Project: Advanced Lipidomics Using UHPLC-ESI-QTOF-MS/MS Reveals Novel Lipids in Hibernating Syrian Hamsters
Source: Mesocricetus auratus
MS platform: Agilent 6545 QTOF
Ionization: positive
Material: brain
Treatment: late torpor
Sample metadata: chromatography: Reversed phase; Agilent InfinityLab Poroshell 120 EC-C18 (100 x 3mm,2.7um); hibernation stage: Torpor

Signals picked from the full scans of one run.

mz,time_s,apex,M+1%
895.480,495,8.0e2,72
804.491,495,7.9e2,-
765.584,495,7.1e2,-
242.977,495,7.1e2,-
428.376,495,6.8e2,-
797.584,496,2.4e3,-
725.517,496,2.3e3,39
850.494,496,1.1e3,46
339.289,496,8.8e2,-
762.590,496,8.7e2,-
868.462,496,7.5e2,-
736.527,496,7.2e2,-
152.144,496,5.7e2,-
180.126,496,5.6e2,-
838.711,496,5.6e2,-
778.538,497,1.9e3,-
761.636,497,9.3e2,-
756.553,497,8.3e2,58
449.338,498,2.3e3,-
731.605,498,1.3e3,58
178.124,498,1.2e3,-
445.380,498,1.1e3,-
784.508,498,7.2e2,-
336.311,498,6.2e2,-
608.572,499,1.7e3,44
106.966,500,1.7e3,-
779.542,500,1.1e3,-
116.144,500,9.8e2,-
230.957,500,8.9e2,-
774.644,501,1.0e3,-
364.342,501,7.2e2,-
114.110,501,7.0e2,-
188.968,502,1.1e3,-
309.227,502,8.4e2,-
462.290,502,5.8e2,-
186.912,502,5.6e2,-
579.535,503,1.8e3,39
610.183,503,9.8e2,-
202.962,503,5.7e2,-
206.914,503,5.7e2,-
775.648,504,6.3e2,-
148.954,505,7.6e2,-
629.550,505,7.4e2,-
796.585,506,4.0e3,-
190.942,506,2.1e3,-
268.998,506,6.8e2,-
241.040,506,5.6e2,-
692.560,507,1.3e3,45
850.558,507,9.5e2,68
716.553,507,9.5e2,45
792.553,508,2.1e3,47
800.660,508,1.2e3,54
764.521,509,3.5e3,49
786.497,509,2.0e3,43
456.286,509,9.0e2,-
129.109,509,8.0e2,-
428.374,509,7.0e2,-
598.629,509,6.6e2,-
355.368,509,5.8e2,-
816.592,510,3.7e3,54
831.645,510,8.1e2,-
743.605,510,7.7e2,-
103.955,510,7.0e2,-
371.163,510,6.5e2,-
170.998,510,6.4e2,-
874.643,511,1.1e3,-
846.602,511,8.1e2,59
790.655,511,7.9e2,-
932.586,511,7.0e2,77
828.622,511,5.5e2,-
423.337,512,3.9e3,21
443.305,512,3.8e3,37
808.666,512,3.1e3,56
800.591,512,1.3e3,50
832.493,512,9.1e2,48
888.622,512,9.1e2,57
228.195,512,6.7e2,-
912.448,512,6.3e2,-
956.496,512,5.6e2,-
409.321,513,4.4e3,29
429.289,513,3.6e3,37
457.321,513,3.0e3,31
980.438,513,2.5e3,64
834.482,513,2.2e3,46
437.352,513,1.9e3,-
429.375,513,1.3e3,-
415.274,513,1.3e3,33
1496.046,513,1.2e3,99
900.489,513,1.1e3,59
786.651,513,1.0e3,36
877.469,513,1.0e3,55
890.481,513,8.9e2,65
242.284,513,8.7e2,-
1561.990,513,5.6e2,-
1518.027,513,5.6e2,102
874.494,514,4.4e3,50
792.589,514,4.2e3,52
830.567,514,1.9e3,55
573.461,514,8.5e2,-
972.492,514,7.4e2,-
850.449,514,6.8e2,-
959.472,514,5.6e2,-
912.637,515,9.3e2,57
1062.441,515,9.0e2,-
822.503,515,7.6e2,-
202.217,515,6.0e2,-
485.439,515,5.8e2,-
445.376,516,1.5e3,-
890.656,516,1.4e3,49
800.520,516,1.3e3,59
286.232,516,7.9e2,-
515.348,516,6.6e2,-
501.384,516,5.6e2,-
445.370,517,1.8e3,37
171.155,517,8.2e2,-
580.576,517,7.6e2,-
752.660,517,7.3e2,-
138.128,518,2.2e3,-
493.422,518,8.6e2,-
909.543,518,7.0e2,-
605.550,519,4.4e3,44
887.561,519,1.3e3,83
155.154,519,9.2e2,-
186.912,519,5.8e2,-
754.538,520,1.4e3,45
882.522,520,1.2e3,-
361.223,520,6.2e2,-
794.651,520,5.9e2,-
815.561,521,1.2e3,-
861.543,521,1.0e3,-
122.055,521,6.5e2,-
704.522,522,8.9e2,-
794.565,522,6.9e2,-
525.498,522,6.2e2,-
214.253,523,9.4e2,-
812.661,523,9.1e2,-
1008.459,523,6.2e2,-
393.298,523,5.8e2,-
674.511,524,1.9e3,44
860.539,524,1.7e3,-
904.500,524,9.9e2,-
824.626,524,6.9e2,-
333.300,524,6.5e2,-
498.399,524,5.5e2,-
854.638,525,2.2e3,54
776.625,525,1.3e3,-
804.555,525,7.1e2,-
157.140,525,7.0e2,-
780.633,525,7.0e2,-
876.466,525,6.0e2,-
758.650,526,1.8e3,51
860.496,526,1.7e3,46
830.642,526,1.5e3,-
741.598,526,1.5e3,64
926.504,526,9.7e2,48
903.487,526,7.9e2,-
812.500,526,7.3e2,-
755.614,526,6.5e2,-
272.259,526,6.4e2,-
1548.074,526,5.9e2,102
900.509,527,3.2e3,50
868.652,527,1.7e3,56
818.603,527,1.6e3,60
564.534,527,8.9e2,51
864.573,527,7.3e2,78
1088.457,527,7.3e2,64
837.614,527,6.4e2,-
1006.454,528,2.2e3,55
782.557,528,2.2e3,51
813.618,528,1.8e3,53
892.653,528,9.7e2,69
916.498,528,7.4e2,-
652.412,528,6.5e2,-
777.628,528,6.4e2,-
211.144,528,5.8e2,-
101.059,528,5.5e2,-
848.583,529,1.8e3,54
824.590,529,9.8e2,54
842.570,529,9.7e2,53
234.185,529,8.7e2,-
582.545,529,8.0e2,-
208.133,529,7.1e2,-
786.502,529,6.0e2,-
765.524,530,7.2e2,-
285.229,531,3.3e3,-
585.445,531,1.3e3,57
810.506,531,1.2e3,51
784.664,531,1.1e3,47
850.641,531,7.7e2,-
175.119,531,6.0e2,-
190.125,532,8.0e2,-
772.525,533,3.3e3,54
103.131,533,2.5e3,-
162.113,533,1.0e3,-
319.284,533,6.4e2,-
794.507,534,1.5e3,58
638.608,534,1.0e3,-
164.925,534,7.8e2,-
357.147,534,6.3e2,-
563.467,535,1.0e3,-
